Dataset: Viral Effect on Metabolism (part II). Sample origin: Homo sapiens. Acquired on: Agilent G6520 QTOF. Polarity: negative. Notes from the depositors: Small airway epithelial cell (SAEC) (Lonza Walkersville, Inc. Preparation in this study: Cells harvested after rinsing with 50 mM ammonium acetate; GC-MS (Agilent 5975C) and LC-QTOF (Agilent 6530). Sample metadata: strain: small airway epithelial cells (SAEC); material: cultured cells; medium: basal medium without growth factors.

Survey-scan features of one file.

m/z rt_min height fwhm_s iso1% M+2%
237.090 30.66 1.0e3 15 - -
780.027 30.67 1.1e3 98 - -
275.219 30.67 1.0e3 17 - -
310.902 30.67 1.0e3 19 - -
220.065 30.69 1.6e3 45 - -
288.910 30.69 1.3e3 18 - -
263.100 30.69 1.1e3 13 - -
365.261 30.71 1.2e3 9 - -
143.108 30.72 2.7e3 212 - -
605.997 30.72 1.1e3 113 - -
345.087 30.76 1.5e3 29 - -
881.025 30.76 1.2e3 249 - -
196.997 30.77 1.3e3 12 - -
61.989 30.79 1.4e3 82 - -
156.951 30.79 1.3e3 12 - -
794.951 30.79 9.8e2 27 - -
248.049 30.81 1.8e3 24 - -
261.057 30.81 1.5e3 13 - -
344.993 30.81 1.3e3 8 - -
195.035 30.81 1.2e3 13 - -
325.184 30.81 1.2e3 118 - -
129.092 30.81 1.1e3 106 - -
1015.984 30.81 1.0e3 100 - -
271.083 30.82 2.0e3 9 - -
210.924 30.84 1.5e3 14 - -
261.125 30.84 9.4e2 25 - -
867.001 30.86 9.2e2 45 - -
194.938 30.87 1.6e3 20 - -
334.143 30.87 1.1e3 27 - -
194.985 30.87 1.0e3 9 - -
234.921 30.87 9.3e2 7 - -
225.081 30.89 1.4e3 4 - -
530.966 30.91 1.1e3 60 - -
237.091 30.91 9.9e2 11 - -
706.993 30.91 9.5e2 63 - -
407.304 30.97 1.7e3 6 - -
644.996 30.97 1.5e3 6 - -
336.919 30.97 1.1e3 6 - -
121.038 30.99 2.2e3 6 - -
173.970 30.99 2.1e3 6 - -
227.217 30.99 1.9e3 6 - -
174.071 30.99 1.6e3 6 - -
581.402 30.99 1.6e3 6 - -
416.292 30.99 1.5e3 6 - -
351.115 30.99 1.5e3 6 - -
607.416 30.99 1.5e3 6 - -
155.957 30.99 1.5e3 6 - -
341.050 30.99 1.4e3 5 - -
414.279 30.99 1.2e3 6 - -
291.118 30.99 1.1e3 6 - -
191.033 30.99 1.1e3 5 - -
281.267 30.99 1.1e3 6 - -
274.070 31.01 2.5e3 6 - -
181.003 31.01 2.1e3 5 - -
327.036 31.01 1.9e3 6 - -
394.998 31.01 1.8e3 6 - -
292.909 31.01 1.7e3 6 - -
494.997 31.01 1.5e3 6 - -
594.994 31.01 1.5e3 6 - -
133.006 31.01 1.4e3 6 - -
61.995 31.01 1.3e3 6 - -
844.989 31.01 1.1e3 6 - -
237.105 31.01 1.0e3 6 - -
339.054 31.02 2.8e3 6 - -
281.001 31.02 2.8e3 6 - -
263.056 31.02 2.2e3 5 - -
694.993 31.02 1.8e3 6 - -
258.937 31.02 1.5e3 6 - -
194.069 31.02 1.0e3 8 - -
334.164 31.02 9.6e2 5 - -
530.998 31.02 9.6e2 5 - -
204.927 31.02 9.0e2 5 - -
380.998 31.04 1.8e3 6 - -
211.078 31.04 1.6e3 6 - -
122.977 31.04 1.4e3 6 - -
352.057 31.04 1.0e3 6 - -
205.054 31.09 2.0e3 87 - -
407.278 31.09 1.6e3 56 - -
416.268 31.09 1.6e3 36 - -
183.008 31.09 1.2e3 44 - -
969.003 31.09 1.2e3 39 - -
194.984 31.09 1.1e3 10 - -
352.038 31.09 1.0e3 29 - -
336.896 31.11 1.2e3 9 - -
276.050 31.11 9.2e2 11 - -
165.020 31.12 2.0e3 89 - -
288.912 31.12 1.3e3 11 - -
365.260 31.12 1.1e3 14 - -
269.044 31.12 1.0e3 10 - -
263.101 31.14 1.0e3 7 - -
325.186 31.14 1.0e3 11 - -
211.064 31.16 1.4e3 69 - -
447.273 31.16 1.4e3 30 - -
473.281 31.16 9.5e2 15 - -
174.956 31.17 1.8e3 102 - -
237.090 31.17 1.1e3 79 - -
390.251 31.17 1.0e3 47 - -
274.052 31.19 2.3e3 15 - -
327.016 31.19 2.1e3 30 - -
265.148 31.21 2.8e3 83 23 -
448.263 31.22 1.4e3 42 - -
194.933 31.22 1.4e3 13 - -
334.143 31.22 1.2e3 117 - -
233.923 31.22 1.1e3 38 - -
480.969 31.24 1.2e3 31 - -
176.981 31.24 1.0e3 26 - -
380.975 31.26 2.2e3 67 - -
211.066 31.26 1.6e3 10 - -
220.065 31.26 1.4e3 18 - -
414.253 31.27 1.5e3 63 - -
341.030 31.27 1.4e3 20 - -
230.990 31.29 2.8e3 13 - -
336.900 31.29 1.3e3 11 - -
271.083 31.31 2.1e3 28 - -
232.997 31.31 1.1e3 10 - -
311.169 31.32 1.2e3 18 - -
263.045 31.34 1.9e3 11 - -
262.075 31.34 1.3e3 46 - -
347.012 31.34 1.0e3 23 - -
383.119 31.37 9.1e2 33 - -
220.066 31.39 1.4e3 74 - -
234.049 31.39 1.3e3 42 - -
288.910 31.41 1.2e3 38 - -
286.048 31.41 9.7e2 17 - -
334.146 31.41 9.6e2 15 - -
263.104 31.44 9.6e2 11 - -
292.891 31.46 1.6e3 84 - -
156.949 31.46 1.2e3 23 - -
291.103 31.46 1.1e3 20 - -
258.921 31.49 1.8e3 138 - -
194.937 31.51 1.6e3 8 - -
312.987 31.51 1.5e3 184 - -
194.056 31.51 9.8e2 49 - -
248.050 31.52 1.6e3 46 - -
129.092 31.52 1.2e3 62 - -
291.096 31.54 1.2e3 10 - -
780.028 31.54 1.1e3 89 - -
191.020 31.54 9.3e2 44 - -
194.933 31.56 1.6e3 13 - -
194.986 31.56 1.1e3 29 - -
352.856 31.56 1.1e3 104 - -
196.995 31.57 1.4e3 25 - -
174.059 31.59 1.8e3 45 - -
194.060 31.59 9.6e2 13 - -
354.853 31.61 9.2e2 74 - -
234.921 31.61 9.1e2 15 - -
248.047 31.62 1.5e3 10 - -
263.042 31.64 2.2e3 36 - -
318.148 31.66 1.1e3 66 - -
194.937 31.67 1.9e3 22 - -
307.008 31.67 1.5e3 19 - -
271.018 31.67 1.2e3 9 - -
434.289 31.72 1.0e3 44 - -
269.044 31.72 9.2e2 29 - -
202.054 31.74 1.8e3 140 - -
125.008 31.74 9.1e2 58 - -
112.986 31.76 9.4e2 49 - -
326.020 31.76 9.2e2 42 - -
225.080 31.77 2.0e3 56 - -
316.063 31.77 1.0e3 41 - -
234.923 31.79 1.2e3 26 - -
195.034 31.79 1.0e3 8 - -
188.941 31.79 9.2e2 9 - -
365.107 31.82 1.2e3 10 - -
192.069 31.82 1.2e3 85 - -
344.992 31.82 1.1e3 11 - -
234.046 31.82 1.1e3 11 - -
183.005 31.84 1.0e3 7 - -
116.999 31.86 1.2e3 59 - -
336.897 31.86 1.1e3 122 - -
248.048 31.89 1.3e3 9 - -
250.034 31.89 9.1e2 6 - -
459.307 31.91 9.1e2 80 - -
195.040 31.92 9.4e2 19 - -
262.073 31.94 1.5e3 72 - -
430.974 31.96 1.6e3 125 - -
276.049 31.96 1.2e3 59 - -
269.043 31.96 1.1e3 17 - -
263.045 31.97 2.0e3 11 - -
288.910 31.99 1.2e3 42 - -
271.015 31.99 1.1e3 8 - -
344.990 32.01 1.5e3 38 - -
194.986 32.01 1.2e3 55 - -
255.029 32.02 1.6e3 11 - -
156.948 32.04 1.1e3 9 - -
196.998 32.04 1.0e3 13 - -
407.274 32.06 1.1e3 10 43 -
286.047 32.06 9.7e2 94 - -
263.104 32.09 1.1e3 20 - -
233.924 32.11 9.9e2 31 - -
311.168 32.12 1.4e3 87 - -
383.120 32.12 1.1e3 15 - -
607.382 32.14 1.5e3 97 - -
606.001 32.14 9.5e2 6 - -
365.258 32.16 1.1e3 20 - -
183.007 32.17 1.4e3 37 - -
344.996 32.17 1.4e3 9 - -
225.080 32.19 1.8e3 25 - -
194.934 32.24 1.6e3 16 - -
447.272 32.24 1.3e3 49 - -
